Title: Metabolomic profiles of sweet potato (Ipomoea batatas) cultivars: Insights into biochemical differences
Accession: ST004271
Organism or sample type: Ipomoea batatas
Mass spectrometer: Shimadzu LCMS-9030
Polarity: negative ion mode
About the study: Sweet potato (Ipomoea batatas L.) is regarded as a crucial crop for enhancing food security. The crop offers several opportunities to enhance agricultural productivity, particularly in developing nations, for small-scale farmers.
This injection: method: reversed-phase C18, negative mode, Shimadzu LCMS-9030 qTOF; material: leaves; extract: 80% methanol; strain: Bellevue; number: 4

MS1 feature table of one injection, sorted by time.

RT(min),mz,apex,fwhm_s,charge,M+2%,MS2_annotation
6.62,559.468,7.6e3,6,-,-,
6.62,559.982,4.1e3,5,-,-,
6.62,559.812,3.8e3,5,-,-,
6.62,559.693,3.7e3,5,3,-,
6.62,559.620,3.7e3,6,-,-,
6.63,576.304,5.8e3,6,1,10,
6.63,612.288,3.6e3,7,-,-,
6.63,561.320,5.4e4,14,-,-,
6.63,559.660,4.4e3,4,2,-,
6.63,631.244,3.8e3,7,1,-,
6.63,613.233,1.5e4,6,1,20,
6.63,559.497,7.7e3,5,-,-,
6.63,559.843,4.3e3,5,-,-,
6.64,502.295,4.9e3,7,-,-,
6.64,611.285,1.1e4,14,-,-,
6.64,559.952,3.9e3,2,-,-,
6.68,795.313,6.0e3,5,-,-,
6.68,723.383,9.1e4,5,1,-,
6.68,677.377,1.3e4,4,1,11,
6.69,715.353,5.0e3,5,-,-,
6.69,809.329,7.5e3,5,1,-,
6.69,791.370,5.5e3,5,-,-,
6.69,562.318,1.9e4,15,1,-,
6.70,559.479,6.3e3,1,-,-,
6.70,560.461,4.0e3,2,-,-,
6.71,578.145,3.7e3,1,-,-,
6.73,577.127,1.5e4,1,-,-,
6.73,529.303,1.4e4,6,1,7,C27H45O10-
6.73,476.279,6.3e3,5,1,-,
6.74,700.386,4.0e3,5,-,-,
6.75,645.258,2.0e4,21,-,-,
6.76,297.153,4.3e3,9,-,-,
6.76,577.546,4.1e3,8,-,-,
6.77,577.919,5.4e3,12,-,-,
6.77,577.746,4.8e3,13,-,-,
6.77,578.934,3.8e3,9,1,-,
6.77,577.972,4.4e3,13,-,-,
6.78,577.999,5.7e3,13,-,-,
6.78,579.092,4.4e3,14,-,-,
6.78,578.989,4.0e3,10,-,-,
6.78,579.416,5.9e3,1,-,-,
6.78,578.195,5.5e3,12,-,-,
6.79,593.275,7.0e4,11,1,-,LPI 18:3; C27H47O12P [M-H]-
6.79,577.776,5.6e3,13,-,-,
6.79,579.126,3.9e3,13,-,-,
6.79,577.271,5.5e5,20,1,20,
6.79,578.449,6.7e3,14,-,-,
6.79,578.080,5.5e3,13,-,-,
6.79,577.949,5.4e3,8,-,-,
6.79,577.866,5.0e3,6,-,-,
6.79,578.220,4.8e3,14,-,-,
6.79,579.900,4.5e3,2,2,-,
6.79,578.904,4.2e3,14,-,-,
6.79,578.478,3.7e3,13,-,-,
6.79,578.505,3.6e3,16,-,-,
6.80,579.054,4.0e3,14,-,-,
6.80,577.626,3.5e3,13,-,-,
6.80,578.823,4.2e3,14,3,-,
6.80,677.196,7.8e3,11,-,-,
6.80,578.051,5.6e3,13,-,-,
6.80,579.020,4.2e3,14,-,-,
6.80,577.516,3.8e3,12,-,-,
6.80,578.790,3.8e3,16,-,-,
6.81,577.807,5.9e3,13,3,-,
6.81,579.392,5.4e3,12,1,-,
6.81,577.896,5.1e3,7,2,-,
6.81,578.165,7.7e3,13,-,-,
6.81,595.281,5.7e3,11,-,-,
6.81,577.580,5.6e3,14,1,-,
6.81,581.276,5.5e3,16,-,-,
6.81,577.843,4.5e3,4,-,-,
6.81,577.689,3.8e3,12,3,-,
6.81,693.199,3.5e3,7,-,-,
6.81,578.762,3.5e3,12,1,14,
6.81,577.485,6.0e3,6,-,-,
6.81,578.563,3.5e3,14,-,-,
6.81,578.702,3.4e3,17,-,-,
6.82,578.109,7.5e3,13,-,-,
6.82,577.715,4.0e3,4,-,-,
6.82,646.261,6.9e3,27,-,-,
6.82,578.422,5.7e3,18,-,-,
6.82,577.657,4.7e3,13,-,-,
6.82,578.960,4.1e3,15,-,-,
6.84,578.874,4.3e3,10,-,-,
6.87,699.383,1.6e4,5,1,11,
6.88,577.138,3.6e4,2,-,-,
6.88,476.278,1.2e4,7,1,-,LPE 18:2; C23H44NO7P [M-H]-
6.88,577.901,4.0e3,6,-,-,
6.89,529.303,6.5e3,7,-,-,C27H45O10-
6.92,574.189,4.2e3,7,-,-,
6.92,505.304,6.4e3,6,-,-,
6.93,578.854,4.7e3,3,-,-,
6.94,474.264,3.8e4,9,-,-,
6.94,551.300,6.7e3,6,-,-,
6.94,578.875,4.0e3,5,-,-,
6.95,561.329,5.1e4,6,-,-,
6.95,577.143,2.8e4,6,-,-,
6.95,647.262,3.6e3,21,-,-,
6.97,475.267,1.0e4,10,-,-,
6.97,553.270,9.0e3,19,-,-,
7.00,577.185,5.9e3,2,-,-,
7.00,504.311,5.5e3,11,-,-,C25H47NO7P-
7.01,505.258,9.7e3,9,1,8,
7.01,593.275,7.0e4,9,1,8,
7.03,577.439,7.7e3,1,-,-,
7.04,725.398,7.6e3,6,1,13,
7.04,577.165,4.7e3,3,-,-,
7.05,431.221,2.5e4,14,1,6,
7.07,443.221,2.3e4,13,1,-,C22H36O7P-
7.08,554.274,3.7e3,17,-,-,
7.08,577.416,3.4e3,4,-,-,
7.09,564.332,2.8e4,9,-,-,LPC 18:2; C26H50NO7P [M+HCOO]-
7.10,505.305,5.6e3,6,-,-,
7.10,565.336,8.8e3,9,-,-,
7.12,353.201,3.9e3,9,1,-,
7.13,537.329,9.4e3,6,1,9,
7.14,521.273,5.4e3,7,-,-,
7.16,520.269,1.8e4,8,-,-,C24H43NO9P-
7.16,563.345,7.7e3,5,-,-,
7.21,579.163,3.7e3,1,1,-,
7.24,579.286,1.7e5,12,1,-,
7.25,582.289,4.9e3,11,-,-,
7.26,595.290,1.4e5,9,1,7,
7.26,663.278,8.0e3,10,1,11,
7.29,311.169,1.7e4,13,1,10,C17H27O3S-
7.29,579.430,3.6e3,12,-,-,
7.31,579.452,3.8e3,5,-,-,
7.31,377.143,2.5e4,6,1,-,
7.31,277.217,1.2e4,7,-,-,
7.31,638.366,9.8e3,6,1,18,
7.31,396.117,6.0e3,7,1,37,
7.31,425.149,5.4e3,7,-,-,
7.31,595.435,4.5e3,6,-,-,
7.31,579.159,4.0e3,3,-,-,
7.31,421.228,7.4e3,5,1,10,
7.33,115.920,4.7e3,9,-,-,
7.34,810.503,6.4e3,7,-,-,
7.34,811.499,5.9e3,7,1,14,
7.34,647.273,9.9e3,11,1,15,
7.34,566.348,3.5e3,7,-,-,
7.35,579.169,5.3e3,3,-,-,
7.35,809.500,1.2e4,7,-,-,
7.35,439.248,3.8e3,6,-,-,
7.35,819.529,4.7e4,8,1,16,
7.39,544.267,6.1e3,3,-,-,
7.39,476.279,1.1e5,8,1,5,C23H43NO7P-
7.40,433.237,2.9e4,14,1,-,
7.40,507.274,1.2e4,8,1,7,
7.43,293.180,3.7e3,10,1,-,
7.43,605.242,3.6e3,9,-,-,
7.44,913.464,6.6e3,14,1,-,
7.45,949.485,4.1e3,8,-,-,
7.45,891.482,1.3e4,8,-,-,
7.45,581.184,7.3e3,7,-,-,
7.46,476.411,3.9e3,7,-,-,
7.46,445.834,3.4e3,6,3,-,
7.46,445.237,5.0e5,18,1,-,C22H38O7P-
7.46,576.205,5.9e3,8,-,-,
7.46,445.786,3.7e3,7,-,-,
7.46,546.165,1.3e4,8,-,-,
7.46,564.137,3.8e3,10,-,-,
7.47,892.485,5.9e3,9,1,-,
7.47,447.243,3.2e4,15,1,-,
7.48,445.728,4.1e3,4,-,-,
7.48,277.154,1.2e4,6,-,-,
7.48,545.163,3.6e4,8,-,-,
7.49,547.165,5.0e3,9,1,-,
7.50,555.286,2.4e5,14,1,-,C25H47O11S-
7.53,558.289,6.1e3,14,-,-,
7.54,571.290,5.4e3,8,-,-,LPI 16:0; C25H49O12P [M-H]-
7.55,555.450,5.8e3,7,-,-,
7.56,555.175,4.0e3,4,-,-,
7.57,407.221,5.5e3,10,-,-,
7.59,514.228,5.1e3,18,-,-,
7.60,379.159,5.5e3,6,1,-,
7.60,398.133,3.9e3,5,1,43,
7.61,513.225,1.7e4,18,-,-,C23H39NaO9P-
7.61,325.185,1.8e4,14,-,-,C18H29O3S-
7.64,555.160,5.2e3,6,-,-,
7.64,623.273,5.3e3,18,-,-,C26H48NaO13S-
7.65,326.188,4.2e3,13,-,-,
7.66,549.246,8.5e3,10,1,11,
7.66,446.368,4.8e3,2,-,-,
7.66,445.385,4.7e3,7,3,-,
7.67,481.258,2.3e5,10,1,-,
7.68,409.237,3.6e3,16,1,-,
7.69,555.148,3.6e3,4,-,-,
7.71,481.390,3.5e3,11,-,-,
7.72,452.279,6.5e3,9,1,-,C21H43NO7P-
7.72,965.539,3.7e3,6,1,-,
7.73,483.274,1.8e5,10,-,-,
7.74,583.198,6.0e3,6,-,-,
7.74,484.277,4.4e4,9,1,-,
7.74,571.290,3.7e3,7,-,-,C25H48O12P-
7.75,584.305,3.6e3,10,-,-,
7.75,445.363,3.5e3,6,-,-,
7.75,581.301,1.3e5,10,1,-,
7.77,583.304,1.5e4,11,-,-,
7.77,445.372,4.0e3,1,-,-,
7.78,597.306,1.1e4,8,1,-,LPI 18:1; C27H51O12P [M-H]-
